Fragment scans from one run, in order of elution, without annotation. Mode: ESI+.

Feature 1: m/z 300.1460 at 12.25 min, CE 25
strong (>30%): 300.1457
weak (<5%): 89.0605 106.0661 109.1008 133.0866 152.1172 230.2188

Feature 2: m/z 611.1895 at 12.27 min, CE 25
strong (>30%): 355.0717 356.0722
medium (5-30%): 91.0582 167.0557 221.0854 239.0959 240.0961 285.0107 286.0117 299.0623 300.0645 313.2730 337.2749 373.0819 374.0828 416.0401 418.9945 419.9969 575.5052
weak (<5%): 95.0861 168.0571 222.0851 311.2606 341.2090 344.9731 345.9781 576.5110 611.1825

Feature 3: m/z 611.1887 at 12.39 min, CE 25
strong (>30%): 355.0715 356.0718
medium (5-30%): 91.0584 167.0561 168.0567 221.0852 239.0957 240.0968 285.0110 286.0109 299.0632 300.0636 313.2741 337.2751 374.0811 415.0375 416.0396 419.9968 575.5019 611.1841
weak (<5%): 149.0455 262.8649 311.2604 342.2195 344.9767 373.0823 418.9980 606.5090

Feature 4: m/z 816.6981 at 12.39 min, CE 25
strong (>30%): 184.0742
medium (5-30%): 185.0777 186.0786
weak (<5%): 86.0974 125.0005

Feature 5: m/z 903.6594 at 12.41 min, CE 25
strong (>30%): 652.6033 776.5960 835.6700
medium (5-30%): 86.0973 146.9825 603.5380
weak (<5%): 604.5407 826.4987 885.5749

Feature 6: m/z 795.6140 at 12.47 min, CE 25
strong (>30%): 795.6131
medium (5-30%): 184.0744 195.1006 513.3580 515.3725
weak (<5%): 109.1023 143.8498 146.8529 264.7884 294.7086 329.7032 352.7834 491.3750 601.5187 623.5016

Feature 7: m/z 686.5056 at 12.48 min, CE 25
strong (>30%): 618.5177
medium (5-30%): 359.0304 361.0269 431.0897
weak (<5%): 90.9776 91.0580 239.0959 355.0706 357.0687 360.0299 429.0881 617.5076

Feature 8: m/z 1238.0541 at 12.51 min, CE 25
strong (>30%): 617.5144 643.5298
weak (<5%): 339.2906 750.5808

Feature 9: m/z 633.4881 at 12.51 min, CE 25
strong (>30%): 313.2033 339.2227 633.4863
medium (5-30%): 261.2459

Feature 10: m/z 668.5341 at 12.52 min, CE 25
strong (>30%): 668.5336
weak (<5%): 155.8123 167.1266 327.2303 328.2342 341.3042 342.3094 383.2579 384.2615

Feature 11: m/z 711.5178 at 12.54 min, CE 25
strong (>30%): 643.5300
weak (<5%): 90.9776 339.2922

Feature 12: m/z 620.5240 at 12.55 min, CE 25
strong (>30%): 620.5239
weak (<5%): 110.0188 138.1243 144.8814 264.2674

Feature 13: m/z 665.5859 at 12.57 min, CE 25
strong (>30%): 229.2508 327.2289 401.2689 496.2705 497.2740 521.3886 553.3351 574.5330

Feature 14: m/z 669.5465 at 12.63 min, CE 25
strong (>30%): 669.5455
weak (<5%): 80.0642 90.9549 339.2929 582.5677

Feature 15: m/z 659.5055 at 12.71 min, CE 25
strong (>30%): 89.0607 133.0868 226.7617 659.4974
medium (5-30%): 110.9207 265.1956 439.7687 531.5753

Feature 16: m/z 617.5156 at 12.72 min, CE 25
strong (>30%): 617.5105
weak (<5%): 76.1093 110.9248 236.1073 313.2727 339.2892 361.2704 455.8733 553.6935

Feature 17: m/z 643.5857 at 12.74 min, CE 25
strong (>30%): 160.8738 160.8906 337.2748 341.3065 359.2569
medium (5-30%): 303.2284

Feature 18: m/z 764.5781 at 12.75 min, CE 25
strong (>30%): 102.1285
medium (5-30%): 465.3601 603.5385
weak (<5%): 81.0708 230.1311 265.2541 577.5223 623.5096 644.5359

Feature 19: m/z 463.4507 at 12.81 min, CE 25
strong (>30%): 463.4501
weak (<5%): 115.8575 115.8676 360.0306 407.3866

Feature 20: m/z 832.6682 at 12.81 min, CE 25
strong (>30%): 832.6669
weak (<5%): 184.0739 208.1560 208.1796 299.0633 355.0715

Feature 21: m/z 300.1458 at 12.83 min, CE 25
strong (>30%): 300.1456
weak (<5%): 75.0345 83.0865 89.0604 106.0660 153.1269 177.1123 247.1711 264.2379 265.1794 286.1140

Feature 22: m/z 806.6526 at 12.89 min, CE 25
strong (>30%): 806.6509
weak (<5%): 184.0743

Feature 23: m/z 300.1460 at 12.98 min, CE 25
strong (>30%): 300.1456
weak (<5%): 81.0708 83.0864 89.0603 133.0867 234.9632 265.1814

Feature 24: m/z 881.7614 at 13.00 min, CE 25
strong (>30%): 881.7601
medium (5-30%): 577.5218 599.5051 625.5219 640.6032 764.5969 823.6697
weak (<5%): 81.0709 97.9705 97.9770 98.9351 168.0386 184.0752 579.5319 580.5432 603.5385 607.5705 608.5742

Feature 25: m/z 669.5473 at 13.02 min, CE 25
strong (>30%): 669.5436
weak (<5%): 214.9935 227.1681 282.0385 385.2702 575.3947

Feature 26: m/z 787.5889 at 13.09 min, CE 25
strong (>30%): 184.0742 787.5874
weak (<5%): 104.0774 144.8729 229.2372 261.9349 442.8824 517.1447

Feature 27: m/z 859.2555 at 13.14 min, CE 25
strong (>30%): 84.9761 546.3734 568.9477 798.6290

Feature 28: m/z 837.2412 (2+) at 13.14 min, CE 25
strong (>30%): 88.1130 301.0599 356.0698 357.0698 358.0695
medium (5-30%): 91.0586 167.0564 184.0744 225.0453 227.0413 230.7738 239.0962 240.0969 241.0949 242.0949 299.0625 300.0639 302.0619 303.0593 355.0719 359.0712 360.0261 360.0710 361.0284 362.0280 417.0365 418.0388 651.5304

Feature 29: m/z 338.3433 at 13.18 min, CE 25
strong (>30%): 321.3154 338.3415
medium (5-30%): 81.0063 81.0710 83.0865 86.0607 88.1130 97.1018 100.0771 105.0473 109.1020 110.9168 121.1018 149.1327 252.3021 303.3060 309.8504

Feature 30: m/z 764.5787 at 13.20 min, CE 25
strong (>30%): 102.1286
medium (5-30%): 507.4214 623.5018
weak (<5%): 125.0684 228.8422 264.8621

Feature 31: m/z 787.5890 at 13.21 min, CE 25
strong (>30%): 184.0742 787.5883
medium (5-30%): 229.2419
weak (<5%): 86.0971 110.9284 168.0329 202.9907 286.2268 766.7987

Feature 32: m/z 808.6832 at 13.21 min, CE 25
strong (>30%): 184.0740
medium (5-30%): 89.0651 208.0799 229.0068 493.3911 583.7239

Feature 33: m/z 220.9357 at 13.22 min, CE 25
strong (>30%): 90.9775
weak (<5%): 95.0861 109.0653 110.9180 119.0862 133.1024 147.1167 161.1327 168.0023 175.1132 175.1489 178.9766 203.1086 206.1630

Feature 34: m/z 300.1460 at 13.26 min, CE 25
strong (>30%): 300.1456
weak (<5%): 89.0604 89.9031 109.1017 133.0857 201.0867 204.2419 264.2410

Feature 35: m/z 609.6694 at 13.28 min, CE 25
strong (>30%): 102.1286
medium (5-30%): 341.2140 508.5472

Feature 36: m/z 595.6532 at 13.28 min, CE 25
strong (>30%): 88.1130 508.5469
weak (<5%): 508.4622

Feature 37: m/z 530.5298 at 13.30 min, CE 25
strong (>30%): 530.5293
weak (<5%): 229.1431 230.1647 257.1419 467.3685

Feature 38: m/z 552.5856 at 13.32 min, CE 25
strong (>30%): 508.5474

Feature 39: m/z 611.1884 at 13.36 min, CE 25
strong (>30%): 102.1286 355.0710 356.0718
medium (5-30%): 91.0582 167.0561 221.0846 239.0953 240.0960 250.2538 285.0103 286.0107 299.0632 300.0636 313.2742 374.0824 415.0370 416.0381 419.0005 419.9966 575.5079
weak (<5%): 110.9276 168.0568 206.9259 222.0860 251.2547 373.0818 385.0930 490.0602

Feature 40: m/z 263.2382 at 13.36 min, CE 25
strong (>30%): 245.2274 263.2369
medium (5-30%): 80.9488 81.0709 83.0864 93.0708 95.0863 97.1023 107.0868 109.1021 111.0819 119.0866 121.1021 123.1177 133.1022 135.1176 137.1337 142.9397 147.1176 149.1335 151.1496 161.1336 163.1490 164.9216 165.1651 175.1491 189.1649
weak (<5%): 245.1983

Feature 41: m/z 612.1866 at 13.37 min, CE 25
strong (>30%): 355.0708 356.0722 357.0689
medium (5-30%): 82.9222 91.0582 110.9237 149.0450 167.0562 239.0951 241.0941 276.2322 285.0111 286.0099 287.0080 299.0635 300.0644 301.0614 313.2745 339.2903 375.0790 417.0356 420.9940 491.0540 537.0587 560.8929 577.5195 612.1832
weak (<5%): 76.0326

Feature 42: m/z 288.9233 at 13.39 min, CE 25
strong (>30%): 90.9776 220.9354
weak (<5%): 226.7743

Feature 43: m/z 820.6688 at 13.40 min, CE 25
strong (>30%): 820.6668
weak (<5%): 184.0746 200.0250 205.1586 205.1772 363.6777

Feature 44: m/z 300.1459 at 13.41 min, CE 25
strong (>30%): 300.1455
weak (<5%): 75.0342 89.0607 95.0860 133.0869 153.0925 230.2389 245.1541 246.2290 264.2391 265.1807

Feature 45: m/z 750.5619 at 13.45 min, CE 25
strong (>30%): 88.1130 709.3834 750.5540
weak (<5%): 79.9245 154.1820 216.0298 394.8624 531.5134

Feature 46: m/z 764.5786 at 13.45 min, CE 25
strong (>30%): 102.1287
medium (5-30%): 228.1484
weak (<5%): 121.8772 176.1003 176.1897 575.5117

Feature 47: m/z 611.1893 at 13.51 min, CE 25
strong (>30%): 239.0958 355.0709 356.0715
medium (5-30%): 91.0582 167.0562 221.0860 228.8518 240.0963 285.0114 286.0109 299.0611 300.0634 373.0805 374.0821 415.0406 416.0361 419.9954 575.5008
weak (<5%): 115.8494 149.0454 168.0562 176.9914 313.2748 341.2145 418.9951 496.2406

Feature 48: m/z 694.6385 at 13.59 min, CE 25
strong (>30%): 80.0487 230.1070 329.9779 397.3289 421.3326 423.3474 450.4363 458.8008 480.8156 561.0618 575.5027 641.6511
medium (5-30%): 103.1347 126.9340

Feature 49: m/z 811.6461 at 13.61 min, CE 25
strong (>30%): 811.6461
medium (5-30%): 184.0738 235.1312 529.3871 555.4032
weak (<5%): 162.0297 165.1052 507.4032 577.5242 599.5017 675.2599 690.4578 728.2254

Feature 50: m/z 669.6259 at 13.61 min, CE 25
strong (>30%): 100.9256 127.0408 405.0546 634.5807

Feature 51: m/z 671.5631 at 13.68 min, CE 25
strong (>30%): 671.5573
weak (<5%): 110.9214 130.9745 342.8145

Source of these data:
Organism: Mus musculus
MS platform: Thermo Q Exactive Plus Orbitrap
Run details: time: 16 weeks; method: positive mode, reversed phase C18; treatment: high-fat diet; genotype: LBP overexpression knock-in (LBP KI/KI); material: liver; chromatography: Reversed phase; ACQUITY UPLC CSH C18 (100 x 2.1mm,1.7um)
Title: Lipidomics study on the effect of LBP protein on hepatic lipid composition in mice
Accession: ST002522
